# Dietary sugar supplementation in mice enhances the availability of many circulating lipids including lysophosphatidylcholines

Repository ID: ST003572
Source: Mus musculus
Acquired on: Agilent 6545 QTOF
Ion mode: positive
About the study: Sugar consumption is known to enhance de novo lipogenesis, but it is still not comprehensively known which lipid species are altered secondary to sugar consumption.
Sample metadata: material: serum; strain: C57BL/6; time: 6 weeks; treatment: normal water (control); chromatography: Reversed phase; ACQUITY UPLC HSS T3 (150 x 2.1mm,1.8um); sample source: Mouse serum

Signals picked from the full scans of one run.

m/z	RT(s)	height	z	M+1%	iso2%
867.7	1146	3.6e2	-	-	-
780.6	1146	3.4e2	-	-	-
840.7	1146	3.2e2	-	-	-
674.6	1147	7.6e2	1	57	-
484.4	1147	3.4e2	-	-	-
779.8	1148	9.7e2	1	47	-
766.6	1148	8.3e2	1	32	-
830.6	1148	4.8e2	1	57	-
337.3	1148	4.1e2	-	-	-
748.5	1148	3.2e2	-	-	-
848.6	1148	7.6e2	-	-	-
339.3	1148	3.8e2	-	-	-
657.5	1148	1.5e3	1	51	28
793.8	1148	5.9e2	-	-	-
826.6	1149	1.5e3	1	68	-
369.4	1149	3.4e2	-	-	-
601.5	1149	4.9e2	-	-	-
849.6	1149	4.1e2	-	-	-
440.4	1151	3.0e2	-	-	-
701.4	1152	2.9e2	-	-	-
264.9	1153	4.8e2	-	-	-
716.4	1155	3.5e2	-	-	-
782.6	1156	5.2e2	-	-	-
793.8	1156	7.7e2	1	65	-
564.4	1156	5.1e2	-	-	-
674.6	1157	1.3e3	1	47	-
779.8	1157	1.2e3	-	-	-
715.6	1158	1.2e3	1	30	-
818.7	1158	4.3e2	-	-	-
828.6	1159	1.6e3	1	54	-
850.6	1159	8.7e2	1	55	-
908.5	1159	2.5e2	-	-	-
741.6	1159	8.1e2	1	43	-
850.7	1159	6.4e2	1	75	-
680.5	1159	3.3e2	-	-	-
743.6	1160	3.9e2	-	-	-
792.6	1161	4.3e2	-	-	-
824.6	1161	4.9e2	-	-	-
288.9	1162	2.9e2	-	-	-
936.6	1163	3.3e2	-	-	-
766.6	1165	5.3e2	-	-	-
264.9	1165	3.4e2	-	-	-
840.7	1165	4.3e2	-	-	-
779.8	1166	4.7e2	-	-	-
802.6	1166	8.1e2	-	-	-
534.5	1166	3.1e2	-	-	-
780.6	1167	1.5e3	1	65	-
903.7	1167	4.1e2	-	-	-
803.6	1168	5.0e2	-	-	-
848.7	1168	3.3e2	-	-	-
892.5	1168	4.3e2	-	-	-
787.7	1169	1.0e3	-	-	-
743.6	1169	3.7e2	-	-	-
704.5	1170	3.4e2	-	-	-
809.6	1170	4.7e2	-	-	-
283.3	1171	7.3e2	-	-	-
788.7	1171	5.0e2	-	-	-
603.5	1171	4.5e2	-	-	-
822.6	1171	4.0e2	-	-	-
548.5	1171	3.9e2	-	-	-
786.6	1171	2.8e2	-	-	-
440.4	1172	3.8e2	-	-	-
649.5	1172	5.6e2	-	-	-
732.6	1172	5.4e2	-	-	-
288.9	1172	4.1e2	-	-	-
754.6	1172	4.0e2	-	-	-
864.5	1172	2.6e2	-	-	-
484.4	1173	3.9e2	-	-	-
177.0	1174	3.6e2	-	-	-
748.5	1174	3.3e2	-	-	-
445.4	1175	1.1e3	-	-	-
805.6	1175	5.9e2	-	-	-
429.4	1175	4.6e2	-	-	-
869.7	1175	2.9e2	-	-	-
830.6	1175	3.0e2	-	-	-
804.6	1176	1.6e3	1	43	-
826.6	1176	1.0e3	1	50	-
808.6	1176	5.2e2	-	-	-
756.6	1176	3.8e2	-	-	-
894.6	1177	2.7e2	-	-	-
806.6	1178	3.4e2	-	-	-
577.4	1179	4.9e2	-	-	-
369.4	1179	3.8e2	-	-	-
264.9	1179	3.0e2	-	-	-
704.5	1181	3.2e2	-	-	-
470.4	1182	4.6e2	-	-	-
660.5	1183	4.5e2	-	-	-
216.9	1183	2.6e2	-	-	-
591.5	1184	1.1e3	1	46	-
722.5	1184	2.9e2	-	-	-
792.7	1184	5.2e2	-	-	-
897.8	1185	3.9e2	-	-	-
780.6	1186	8.5e2	-	-	-
848.6	1186	6.1e2	1	65	-
664.5	1186	3.1e2	-	-	-
900.7	1186	3.1e2	-	-	-
936.6	1186	3.2e2	-	-	-
758.6	1187	1.4e3	1	54	-
766.7	1187	4.4e2	-	-	-
793.7	1187	3.5e2	-	-	-
769.6	1187	2.9e2	-	-	-
802.6	1188	5.1e2	-	-	-
822.6	1188	4.7e2	-	-	-
766.6	1188	3.1e2	-	-	-
484.4	1188	4.8e2	-	-	-
838.7	1188	3.0e2	-	-	-
430.4	1189	4.0e2	-	-	-
445.4	1189	1.1e3	1	44	-
633.5	1189	4.3e2	-	-	-
429.4	1189	3.9e2	-	-	-
612.6	1190	7.9e2	1	40	-
741.5	1190	5.7e2	-	-	-
667.5	1190	4.6e2	-	-	-
220.9	1192	5.0e2	-	-	-
596.5	1192	4.2e2	-	-	-
743.6	1192	3.4e2	-	-	-
216.9	1192	3.4e2	-	-	-
684.2	1193	7.5e2	-	-	-
832.7	1193	4.9e2	-	-	-
686.2	1193	4.8e2	-	-	-
659.5	1194	4.5e2	-	-	-
338.3	1194	4.3e2	-	-	-
643.5	1195	1.6e3	1	50	-
620.6	1195	6.4e2	1	55	-
634.6	1195	2.9e2	-	-	-
652.7	1195	2.9e2	-	-	-
177.0	1195	3.1e2	-	-	-
936.6	1195	2.6e2	-	-	-
339.3	1196	3.4e2	-	-	-
638.6	1197	1.0e3	1	48	-
741.5	1197	3.1e2	-	-	-
590.5	1198	3.3e2	-	-	-
616.6	1198	2.7e2	-	-	-
832.7	1199	3.2e2	-	-	-
402.4	1199	6.7e2	-	-	-
664.5	1199	4.3e2	-	-	-
440.4	1199	3.6e2	-	-	-
618.6	1200	9.3e2	1	40	-
599.4	1200	4.4e2	-	-	-
632.6	1200	3.4e2	-	-	-
589.5	1200	3.3e2	-	-	-
823.7	1200	3.2e2	-	-	-
575.5	1201	1.3e3	1	50	-
150.1	1201	8.0e2	-	-	-
242.9	1201	4.7e2	-	-	-
604.6	1201	4.6e2	-	-	-
590.5	1201	3.7e2	-	-	-
801.7	1201	7.5e2	1	57	-
678.5	1201	2.6e2	-	-	-
736.6	1203	5.2e2	-	-	-
563.4	1204	9.7e2	1	40	-
216.9	1204	3.2e2	-	-	-
601.5	1205	3.7e2	-	-	-
832.6	1206	2.6e2	-	-	-
668.6	1206	8.5e2	-	-	-
369.4	1206	8.2e2	1	39	-
646.6	1206	4.5e2	-	-	-
669.6	1208	3.6e2	-	-	-
678.6	1208	3.0e2	-	-	-
716.4	1208	3.9e2	-	-	-
264.9	1209	3.2e2	-	-	-
288.9	1210	3.9e2	-	-	-
601.5	1211	3.3e2	-	-	-
216.9	1212	3.4e2	-	-	-
284.3	1212	3.0e2	-	-	-
798.7	1214	1.7e3	1	52	-
766.6	1214	2.3e2	-	-	-
704.5	1215	4.2e2	-	-	-
822.7	1216	6.3e2	-	-	-
227.0	1218	6.3e2	-	-	-
688.6	1222	6.0e2	-	-	-
666.6	1222	3.2e2	-	-	-
484.4	1223	3.2e2	-	-	-
1079.9	1223	1.1e3	1	71	-
221.1	1223	5.3e2	-	-	-
242.9	1224	3.7e2	-	-	-
850.7	1224	4.9e2	-	-	-
769.6	1224	4.7e2	-	-	-
551.4	1224	4.6e2	-	-	-
259.2	1225	3.5e2	-	-	-
760.6	1226	5.5e2	-	-	-
892.5	1226	3.9e2	-	-	-
159.0	1226	3.5e2	-	-	-
216.9	1226	4.1e2	-	-	-
615.6	1227	9.4e2	1	46	-
593.6	1227	8.9e2	1	42	-
694.7	1227	7.3e2	1	47	-
815.7	1228	7.9e2	1	69	-
771.6	1228	3.0e2	-	-	-
680.7	1228	1.5e3	1	53	-
677.5	1229	1.7e3	1	53	-
617.5	1229	4.3e2	-	-	-
673.6	1230	2.9e2	-	-	-
810.6	1230	2.3e2	-	-	-
693.5	1231	5.1e2	-	-	-
283.3	1233	9.5e2	-	-	-
700.4	1233	2.8e2	-	-	-
242.9	1234	4.5e2	-	-	-
748.5	1234	3.5e2	-	-	-
216.9	1234	3.5e2	-	-	-
